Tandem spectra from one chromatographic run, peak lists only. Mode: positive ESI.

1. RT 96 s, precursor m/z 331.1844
     Peak m/z    Relative %
===========================
      84.0091            10
      87.0604            10
      91.0201            13
     102.0249             8
     104.9980           100
     106.0039             9
     110.0485            12
     120.0212             8
     127.9490            12
     132.0478            10
     136.8875             8
     143.0457             7
     149.0327            58
     150.0324             9
     156.0390            14
     157.1058            12
     213.9879             4
     223.9881             6
     227.1138            10
     228.0496             9
     242.1778             5
     260.9526             9
     261.1710            10
     267.1553            10
     269.1055            15
     303.0839            10
     323.1366             5

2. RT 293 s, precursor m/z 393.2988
     Peak m/z    Relative %
===========================
      79.0160             9
      93.0324             7
      97.0649             8
     109.0660             7
     126.0230            22
     136.0391             8
     148.9992             7
     159.0687             6
     163.8817            10
     167.0428             6
     184.0477             8
     192.1128             7
     206.1186             9
     211.1797             7
     220.1442             6
     228.9720             6
     234.9370             5
     236.1422             7
     248.1748             6
     248.1982             7
     268.2461           100
     268.2853             5
     269.2488            13
     269.2921             8
     270.2509             6
     290.2309            43
     290.2841            11
     291.2289            13
     292.2248             7
     304.7263             7
     327.1584             6
     335.2894            79
     335.3488             7
     336.2918             9
     359.1074             8
     393.2970            44

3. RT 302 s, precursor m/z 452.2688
     Peak m/z    Relative %
===========================
      93.0383            11
      95.0500            10
      98.9517            10
     105.0785             9
     112.9652             8
     121.0692             8
     123.0838             8
     123.9833             8
     124.9661             7
     135.0558            10
     135.0887            15
     139.0854             8
     154.1053             9
     154.9827             9
     156.1981             9
     165.0728             7
     176.9905            10
     184.0533             8
     191.0976             9
     197.1195             7
     203.1242             8
     209.0869            10
     216.0463             7
     217.1875             7
     229.0295             7
     237.1978            14
     268.2484             9
     280.2495            20
     293.2253             7
     311.2438           100
     312.2460            28
     313.2529            13
     377.0828             8
     380.1659             7
     393.2935             7
     434.2867            10

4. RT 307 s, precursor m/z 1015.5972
     Peak m/z    Relative %
===========================
      71.8797             4
      86.0558             4
     104.0714             7
     155.9274             4
     184.0526            11
     200.1626             4
     222.9446             4
     228.1068             5
     243.1346             4
     309.0175             4
     333.1263             5
     341.1495             4
     361.3266             4
     361.3531             4
     367.8861             3
     372.2152             4
     385.2646             5
     407.1975             3
     411.1786             4
     416.2047             4
     436.4852             4
     476.3037             4
     482.3259             4
     494.3179           100
     494.4088             5
     494.8557             5
     495.3219            24
     496.3246            11
     516.2998            16
     517.3042             4
     520.3336             4
     540.2974             4
     542.3185             5
     567.2366             4
     597.3160             4
     809.0522             4

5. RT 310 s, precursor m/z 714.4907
     Peak m/z    Relative %
===========================
      57.0590             7
     121.0539             8
     132.0616             7
     135.0512             9
     151.0330             7
     169.1078             7
     184.0514            22
     194.0193             9
     201.0976             8
     220.0920             7
     227.0031             7
     228.1338             9
     230.0990             7
     252.2492            20
     268.1507             8
     274.2765             7
     282.2609           100
     282.3129            11
     283.2671            25
     284.3134             8
     285.3008             7
     302.2782             8
     304.0956             7
     315.1212             7
     344.1930             7
     359.2512             7
     388.2516            10
     457.2098             7
     475.2374             8
     483.2451            17
     484.2428            19
     507.9469             8
     542.3152            18
     544.3280             7
     594.2639             8
     697.5877             7

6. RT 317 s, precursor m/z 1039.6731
     Peak m/z    Relative %
===========================
     104.0719            21
     184.0487            11
     265.7213             4
     274.0758             4
     293.1336             5
     339.1954             4
     361.6708             4
     367.1394             4
     407.2539             4
     447.1660             4
     452.2840             4
     466.2783             6
     483.2400             5
     497.3442             5
     502.3167             5
     503.3266             4
     507.2545             4
     519.3029             4
     520.3350           100
     521.3406            35
     522.3495             5
     534.3422             8
     542.3141            15
     543.3168             5
     544.3295            12
     544.3856             6
     546.3344             4
     559.2918             4
     560.2842             4
     566.3226            12
     571.2875             4
     623.4188             4
     626.2760             4
     654.2471             4
    1021.9992             4
    1039.6704            29

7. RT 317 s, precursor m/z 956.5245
     Peak m/z    Relative %
===========================
     104.0712            24
     184.0527             4
     191.0977             5
     217.0412             4
     229.1080             6
     253.1058             5
     263.2252             5
     282.8138             4
     298.1242             4
     299.1308             5
     314.2689             5
     337.0949             5
     337.2590             5
     339.2686             5
     363.3287             6
     433.2229             4
     454.2733            10
     461.0012             5
     465.1465             4
     472.3083             5
     478.2740             5
     478.3088             5
     482.2451             4
     483.2443            18
     487.2523             6
     501.2978             5
     542.3167           100
     543.3191            37
     544.3299             9
     545.3163             5
     566.3142             7
     589.2977             6
     645.2985             4
     695.2012             5
     728.3787             5
     892.1091             5

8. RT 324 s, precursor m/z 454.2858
     Peak m/z    Relative %
===========================
      76.9786            10
      85.0495            11
      93.0306             7
      95.0499             9
      97.0709            11
      98.9477            15
     109.0641            25
     123.0833             7
     123.8461             8
     138.8253             6
     148.1100             5
     163.0202             6
     179.0491             9
     181.0875             8
     192.0277             8
     202.0121             6
     212.9075             7
     216.0434             8
     239.2175            17
     244.1031             8
     257.2246             4
     258.2013             9
     278.1257             9
     281.6980             8
     282.2678            22
     283.2640            15
     296.2835            17
     308.1409             6
     312.9018             5
     313.2078             4
     313.2598           100
     314.2637            31
     413.2007             6
     418.2268             5

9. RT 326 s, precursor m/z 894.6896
     Peak m/z    Relative %
===========================
     104.0714            14
     105.8689             6
     184.0489            19
     213.0904             4
     296.2740            10
     297.2871             6
     339.2749             7
     340.2800             9
     355.3646             4
     398.3087             4
     399.3472            10
     400.3519             7
     405.1983             5
     419.2513             4
     459.2710             5
     464.1864             4
     478.1500             6
     478.3160            12
     479.3138             5
     495.7183             5
     496.3338           100
     496.4267             9
     497.1981             4
     497.3356            57
     497.4259             4
     498.3485             7
     498.4161             4
     499.3366             4
     520.3655             5
     522.3654             7
     566.5457             4
     568.3655             5
     604.3672             5
     745.5015             6
     800.5931             5
     894.6857            13

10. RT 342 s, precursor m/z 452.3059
     Peak m/z    Relative %
===========================
      85.0495             7
      98.9494             9
     107.0157             8
     107.0507             6
     111.0836             6
     112.9652             8
     119.0544            11
     135.0478             7
     137.1016             6
     148.0882             8
     150.0303             6
     157.1164             6
     184.0425             8
     220.1156             6
     237.0967             6
     264.0837             7
     267.2853             6
     278.1223             7
     280.2833           100
     281.0343             7
     281.2845            22
     282.2922             6
     298.0828             7
     298.2965            14
     298.3300            10
     299.2994            15
     320.2058             6
     336.0900             6
     338.1122             7
     338.2767             6
     339.0963             7
     343.2236             8
     378.2595             6
     379.2555             6
     450.2987             8
     452.3073            10

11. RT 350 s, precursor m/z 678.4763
     Peak m/z    Relative %
===========================
      61.0436             5
      87.0185             5
      89.0233             5
      91.0351             5
      98.9452             7
     103.0036             5
     121.0322            13
     133.0558            35
     147.0554             8
     147.0883             5
     148.9001             6
     165.0648             7
     176.0793             5
     177.0886            10
     184.0511           100
     185.0505            15
     192.0912             6
     211.1127             5
     247.1891             7
     264.2534             5
     291.2157            24
     292.2187            10
     309.1704             5
     317.2328             6
     335.2420             9
     495.2474             5
     496.2719             5
     504.2917             6
     526.2769             7
     531.2513             6
     551.3203            11
     551.3619             5
     565.4581             5
     607.3865             6
     661.4431             9
     678.4734             5

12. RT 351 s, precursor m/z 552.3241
     Peak m/z    Relative %
===========================
      82.0358             7
      88.0046             9
      97.0632             9
     111.0795             7
     121.0736             7
     129.0581             9
     135.0860             7
     148.9971            14
     149.1039             8
     154.9854             8
     163.9635             8
     167.0100             9
     172.9917            12
     180.9378             9
     184.0544            10
     185.0502             8
     237.0296             9
     239.2201             8
     250.2357             7
     262.0396             8
     268.3235             9
     367.2156             7
     367.3082           100
     368.3111            45
     368.3670             8
     369.3133            10
     380.3102             8
     443.2608             8
     445.2343             7
     448.4070             8
     462.2569             8
     463.2063             8
     496.1789             9
     497.3176             8
     511.2680            12
     550.6252             8

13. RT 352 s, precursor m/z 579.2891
     Peak m/z    Relative %
===========================
      95.0110             5
      95.0459             5
     102.0371             6
     104.0435             5
     105.0928             6
     107.0517             5
     109.9631             8
     120.0496             5
     123.0861             5
     135.0876             5
     151.1210             7
     154.9934             5
     160.1995             5
     173.0043             5
     175.0045             6
     184.0501            10
     185.0553             5
     186.1092             5
     196.0965             5
     201.1682             5
     221.0873             5
     236.9133             5
     245.0547             5
     250.8021             5
     285.9686             5
     297.1741             5
     301.1257           100
     302.1278            26
     330.7613             5
     389.2906             5
     391.1992             6
     391.3131             9
     392.3538             6
     406.2195             5
     489.2201             5
     541.1158             6

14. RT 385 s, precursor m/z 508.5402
     Peak m/z    Relative %
===========================
      85.0627             5
      86.0705             4
      88.0355             5
     119.0624             5
     121.0714             3
     136.9713             4
     143.0434             5
     149.1793             4
     173.0398             4
     183.0755             4
     184.0506             4
     223.0371             5
     237.2039             4
     252.0977             5
     254.2266             4
     254.2663             7
     256.2487             8
     257.2516             4
     265.0862             4
     270.2906             4
     271.2982             4
     284.2784            11
     305.1538             4
     313.3028             5
     326.3216             4
     339.2831             3
     377.2720             5
     385.9126             5
     415.6978             4
     436.6721             4
     451.7173             4
     456.6956             4
     467.2279             5
     505.2130             4
     506.5422             5
     508.5412           100

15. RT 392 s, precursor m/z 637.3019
     Peak m/z    Relative %
===========================
      83.0114            19
     101.0212            14
     110.0362            15
     118.0558            18
     133.0553            15
     135.0883            16
     147.0908            27
     148.0908            16
     166.1015            17
     195.1011            21
     200.0728            18
     214.1046            17
     232.0485            15
     233.1552            32
     264.1066            21
     268.2796            45
     283.0930            14
     286.2953            16
     313.2581            15
     325.2052            14
     337.0113            23
     339.3200            16
     355.0249            18
     356.1983            17
     389.3182            15
     393.0744            33
     469.1191            21
     525.1741            19
     526.1829            17
     568.5399            15
     581.2394           100
     582.2333            46
     583.2523            19
     634.3565            14
     635.6599            15
     637.2996            29

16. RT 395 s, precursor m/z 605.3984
     Peak m/z    Relative %
===========================
      80.9711            11
     135.0860            11
     137.0668            10
     147.0377             9
     179.0440            12
     184.0481            12
     189.0365            14
     197.0591            10
     225.0536            31
     226.0595            15
     227.0565            11
     249.1080            13
     255.1438            10
     269.0926             9
     275.0807            10
     281.1246            10
     285.2430            11
     325.1880            23
     339.0966            10
     363.1734            10
     378.1765            10
     381.1515            13
     384.2082            12
     417.1546            10
     419.1995            10
     433.2450            15
     463.2834            11
     471.8678            13
     474.2979            12
     493.2726            36
     494.2762            10
     495.2836            10
     545.3725            23
     546.3727            23
     603.4365            13
     605.3979           100

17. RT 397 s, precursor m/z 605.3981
     Peak m/z    Relative %
===========================
     104.0719             6
     111.0878             5
     117.0424             6
     151.0452             9
     153.1049             5
     169.0226             5
     179.0439             9
     180.0522             5
     186.9618             6
     190.0327             8
     197.0599             5
     199.0616             5
     207.0463            14
     208.0531             5
     209.0523             5
     209.1271             5
     219.9004             5
     225.0564            21
     227.0671             5
     251.1273             5
     251.1643             6
     287.0791             5
     316.1315             5
     319.0402             5
     321.1201             6
     325.1951             5
     363.1292            12
     376.2997             5
     381.1440             7
     433.2486             8
     488.3015             5
     493.2672            24
     494.2707            11
     496.2806             5
     546.3743             5
     605.3989           100

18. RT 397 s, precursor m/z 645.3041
     Peak m/z    Relative %
===========================
      87.0623             8
     101.0271            10
     133.0570             8
     149.1209            11
     171.1177             8
     176.0080             8
     177.0911             9
     188.0753             9
     210.9712             9
     223.1495             8
     227.1080             9
     240.2143            12
     246.8600             9
     252.0662             9
     259.1510             8
     262.2409            16
     265.0345             9
     293.1101            12
     293.1539             8
     309.1154             8
     309.1888             9
     311.2337             8
     353.1768            19
     367.1355            10
     373.1326            10
     379.2789             8
     393.1597             8
     418.1457             9
     462.2867             8
     479.2417             8
     508.8525            10
     603.3658            12
     643.2906            11
     643.4371             8
     643.5238            24
     645.3028           100

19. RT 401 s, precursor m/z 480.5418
     Peak m/z    Relative %
===========================
      82.0249             5
      85.0642             5
      91.0169            11
     102.0551             5
     106.0295             5
     107.0548             6
     120.0507             5
     122.9959             5
     123.0529             5
     154.9952             6
     181.0821             5
     190.7843             7
     192.0332             6
     225.0960             7
     228.1488             7
     228.2389             5
     249.0262             6
     254.2646             5
     256.2403             5
     266.8922             6
     268.2791             5
     273.8387             6
     299.0550             5
     299.9702             5
     305.8870             7
     313.1374             5
     339.2794             8
     345.1562             5
     346.9832             6
     348.1656             5
     349.3425             5
     360.9374             5
     382.4135             5
     400.2113             6
     478.2122             5
     480.5419           100

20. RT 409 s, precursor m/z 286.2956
     Peak m/z    Relative %
===========================
      69.8820            11
      88.0037             7
      98.9134             8
     104.0738             8
     116.9369             6
     149.0867            10
     160.0609             7
     167.0713             8
     174.0481             8
     184.0498           100
     185.0535            12
     187.0540             8
     188.0452             8
     199.0698             7
     206.0760             7
     219.8498             7
     265.0893             7
     273.0794             7
     284.2782             8
     284.2980             8
     286.2986             8

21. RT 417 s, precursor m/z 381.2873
     Peak m/z    Relative %
===========================
      87.0067            58
      93.0345           100
      97.0651            75
     126.0109            64
     127.1160            57
     130.1290            71
     155.0275            53
     172.0918            64
     187.2066            58
     190.0739            60
     195.0927            75
     196.0241            52
     197.0861            60
     225.0902            51
     239.2139            43
     241.0810            34
     256.0973            60
     262.0975            66
     270.2984            39
     278.2419            62
     282.2356            69
     344.2153            61
     361.2248            42

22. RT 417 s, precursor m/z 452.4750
     Peak m/z    Relative %
===========================
      85.0606             5
      86.0189             5
      88.0393             7
     102.0612             9
     111.0124             5
     125.0640             7
     135.1322             6
     137.1110             7
     169.0019             9
     188.0154             5
     200.1009             6
     200.1806            11
     213.2281             5
     228.2112            16
     228.2325             5
     229.2231             5
     238.1389             5
     239.1186             6
     243.2374             5
     256.2481             6
     259.2951             5
     263.7900             5
     282.2824             5
     283.1616             5
     283.3355             5
     284.2806             9
     291.1457             5
     298.7355             5
     327.3318             6
     336.2543             6
     337.1773             5
     340.7386             5
     351.3708             5
     393.1795             5
     450.4979             5
     452.4748           100

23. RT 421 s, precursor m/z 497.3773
     Peak m/z    Relative %
===========================
      86.0539             8
     109.0336            10
     110.0370            10
     124.9706             9
     153.0237            17
     154.0338             9
     164.7996            10
     181.0227            14
     181.1330            10
     184.0503            47
     185.0536            14
     199.0306            10
     216.0901             8
     224.0473             8
     226.9342             9
     228.2059             9
     242.2337             9
     242.2636            15
     243.2776             8
     250.1614            11
     257.2023            10
     307.2167             9
     326.1169            10
     342.2079             8
     379.2594             9
     417.2273            11
     441.2060             8
     452.4680             9
     494.5564           100
     495.2389            10
     495.5634            76

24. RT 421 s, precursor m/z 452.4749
     Peak m/z    Relative %
===========================
     108.0096             4
     109.0682             5
     119.0169             4
     130.0902             4
     135.0535             4
     149.9987             5
     152.0120             4
     154.1276             4
     182.0278             5
     183.1212             4
     184.8689             4
     187.0150             6
     188.0071             4
     196.1075             5
     196.1882             5
     196.8460             5
     200.1788            11
     201.1765             3
     213.2270             4
     228.0017             4
     228.2097            10
     229.2130             4
     237.7708             3
     241.7296             4
     242.1625             4
     256.1989             5
     256.2496             6
     270.2612             3
     284.2769             7
     296.1090             4
     324.3065             4
     340.3385             5
     396.6519             4
     404.6900             4
     450.3832             3
     452.4749           100

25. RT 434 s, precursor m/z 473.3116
     Peak m/z    Relative %
===========================
      96.0432             3
     103.0137             3
     109.0912             3
     124.1253             2
     125.0286             3
     147.0893             3
     148.0870             3
     157.0818             3
     173.0101             3
     174.0144             3
     179.0973             2
     195.0345             3
     196.9272             3
     229.0839             6
     249.0498            31
     249.0943             4
     250.0543             6
     288.8742             3
     304.8696             3
     305.1163            71
     305.1835             3
     306.1204            11
     307.1246             4
     347.1649             4
     348.1773             3
     361.0211             3
     361.1826           100
     362.1855            33
     362.2582             3
     363.1859             6
     417.2448            13
     417.3336             3
     418.2451             4
     419.2528             3
     471.3242             7
     473.3126             3

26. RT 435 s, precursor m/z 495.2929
     Peak m/z    Relative %
===========================
      85.0624            15
      95.0459            13
      97.0631            16
     161.0083            12
     224.2349            13
     236.2161            11
     240.2575            19
     241.1211            12
     242.2728            15
     244.2213            15
     251.0572            11
     253.0204            14
     254.2289            11
     261.2516            16
     264.2567            18
     269.2882            13
     270.2646            12
     270.2930            29
     282.2657            12
     306.1296            14
     316.0502            17
     321.1138            18
     358.1256            12
     358.9085            12
     362.1829            13
     363.1909            19
     377.8826            13
     388.1264            13
     425.4746            11
     451.4261            15
     466.4894            15
     485.9936            17
     490.1967            13
     492.5449            34
     493.5422            35
     495.2892           100

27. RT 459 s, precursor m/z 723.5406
     Peak m/z    Relative %
===========================
      93.0307            11
      95.0557            12
     129.0254            17
     140.0403            10
     145.9668            10
     146.9522            16
     148.9609            10
     154.9781            11
     163.9790            10
     173.1107            11
     176.1216            12
     181.1573            12
     184.0500           100
     203.1614            10
     208.1079            11
     264.8860            13
     266.2695            18
     281.2663            15
     360.0284            10
     361.2600            28
     364.2421            11
     365.2528            13
     382.8186             9
     524.1779            10
     540.4726            40
     541.4675            19
     542.4761            19
     543.4860            10
     549.4816            11
     606.2950            12
     631.3463            11
     664.4681            20
     665.4687            14
     666.4810            29
     667.4901            11
     723.5445            28

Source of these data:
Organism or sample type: Homo sapiens
Mass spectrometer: maXis
Material: sputum
Method: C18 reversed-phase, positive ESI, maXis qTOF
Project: Cross Sectional CF Sputum Samples
Repository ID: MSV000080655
